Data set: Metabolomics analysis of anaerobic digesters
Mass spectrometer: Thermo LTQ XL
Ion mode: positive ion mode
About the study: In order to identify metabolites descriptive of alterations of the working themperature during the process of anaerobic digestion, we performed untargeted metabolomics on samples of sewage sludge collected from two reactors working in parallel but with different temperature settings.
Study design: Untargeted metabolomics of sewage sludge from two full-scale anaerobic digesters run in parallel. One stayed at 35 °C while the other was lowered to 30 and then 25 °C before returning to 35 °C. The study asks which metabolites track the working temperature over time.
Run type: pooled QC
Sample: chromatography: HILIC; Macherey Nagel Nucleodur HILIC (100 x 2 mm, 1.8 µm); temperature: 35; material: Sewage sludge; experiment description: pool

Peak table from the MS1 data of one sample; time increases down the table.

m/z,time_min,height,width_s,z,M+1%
164.079,15.03,1.5e4,27,-,-
274.273,15.03,1.0e4,20,-,-
318.990,15.03,9.0e3,9,-,-
131.162,15.03,8.7e3,8,-,-
288.117,15.03,7.8e3,7,-,-
165.109,15.04,2.6e5,12,-,-
81.988,15.04,5.5e4,32,-,-
268.102,15.04,9.6e3,9,-,-
123.091,15.06,3.9e5,15,-,-
138.938,15.06,9.0e3,6,-,-
320.523,15.06,8.5e3,9,-,-
158.012,15.10,3.3e5,4,1,4
164.106,15.12,6.2e4,7,-,-
479.276,15.12,3.9e4,195,-,-
153.090,15.12,1.8e4,37,-,-
256.952,15.12,1.7e4,30,-,-
199.001,15.12,1.0e4,27,-,-
123.091,15.13,4.1e5,5,-,-
141.005,15.13,3.0e4,5,-,-
146.094,15.13,2.4e4,12,-,-
61.047,15.13,1.4e4,50,-,-
524.305,15.13,1.2e4,31,-,-
611.355,15.13,1.0e4,12,-,-
168.122,15.13,9.9e3,16,-,-
475.979,15.13,9.4e3,6,-,-
107.031,15.15,1.4e4,24,-,-
162.989,15.15,1.2e4,15,-,-
212.087,15.15,8.5e3,26,-,-
164.140,15.16,1.7e4,30,-,-
200.063,15.16,1.1e4,24,-,-
105.042,15.18,2.2e4,22,-,-
268.097,15.18,2.2e4,7,-,-
197.955,15.18,1.7e4,25,-,-
82.026,15.18,1.1e4,13,-,-
164.107,15.19,8.9e4,15,-,-
294.929,15.19,4.7e4,106,-,-
325.072,15.19,1.5e4,17,-,-
219.013,15.19,1.0e4,5,-,-
218.030,15.19,7.8e3,7,-,-
458.349,15.21,2.7e4,9,-,-
200.042,15.21,1.8e4,14,-,-
414.323,15.21,1.5e4,12,-,-
200.036,15.21,1.2e4,16,-,-
60.057,15.21,1.2e4,15,-,-
203.032,15.21,9.8e3,10,-,-
255.989,15.22,2.8e4,28,-,-
218.150,15.22,1.4e4,12,-,-
102.034,15.22,1.1e4,5,-,-
139.990,15.24,1.4e4,47,-,-
222.026,15.24,1.2e4,12,-,-
262.042,15.24,9.1e3,6,-,-
77.071,15.25,2.6e4,20,-,-
415.957,15.25,8.8e3,9,-,-
356.939,15.25,8.7e3,6,-,-
303.067,15.25,8.3e3,10,-,-
274.273,15.25,8.2e3,4,-,-
200.018,15.27,3.8e4,20,-,-
199.982,15.27,1.3e4,28,-,-
146.099,15.27,1.2e4,18,-,-
258.971,15.27,9.7e3,12,-,-
72.879,15.27,8.8e3,24,-,-
261.131,15.28,8.5e3,10,-,-
200.026,15.30,6.9e4,9,-,-
259.060,15.30,1.2e4,19,-,-
239.106,15.30,1.1e4,25,-,-
200.008,15.30,9.9e3,12,-,-
158.001,15.30,9.6e3,5,-,-
146.093,15.31,2.2e4,15,-,-
117.113,15.31,2.0e4,32,-,-
124.095,15.31,1.5e4,12,-,-
391.284,15.31,1.4e4,30,-,-
155.154,15.31,1.0e4,5,-,-
114.893,15.33,9.3e3,12,-,-
139.993,15.33,8.2e3,10,-,-
158.012,15.34,2.8e5,5,-,-
114.091,15.34,2.1e4,18,-,-
200.033,15.34,1.5e4,13,-,-
201.071,15.34,8.6e3,11,-,-
147.112,15.36,1.4e4,17,-,-
208.557,15.36,9.3e3,7,-,-
151.096,15.37,1.7e4,47,-,-
191.022,15.37,1.4e4,9,-,-
185.021,15.37,1.4e4,14,-,-
232.929,15.37,1.2e4,17,-,-
204.141,15.37,9.5e3,19,-,-
199.180,15.37,8.7e3,14,-,-
178.125,15.38,3.2e4,66,-,-
268.103,15.38,1.3e4,7,-,-
166.114,15.38,1.2e4,44,-,-
197.960,15.38,1.0e4,19,-,-
251.043,15.38,8.4e3,9,-,-
287.116,15.40,6.4e4,18,1,12
279.159,15.40,2.1e4,53,-,-
164.079,15.40,1.0e4,5,-,-
306.263,15.40,1.0e4,14,-,-
158.012,15.41,3.1e5,6,-,-
411.321,15.41,1.1e4,43,-,-
206.991,15.41,7.7e3,10,-,-
98.975,15.43,4.3e4,27,-,-
330.897,15.43,1.5e4,43,-,-
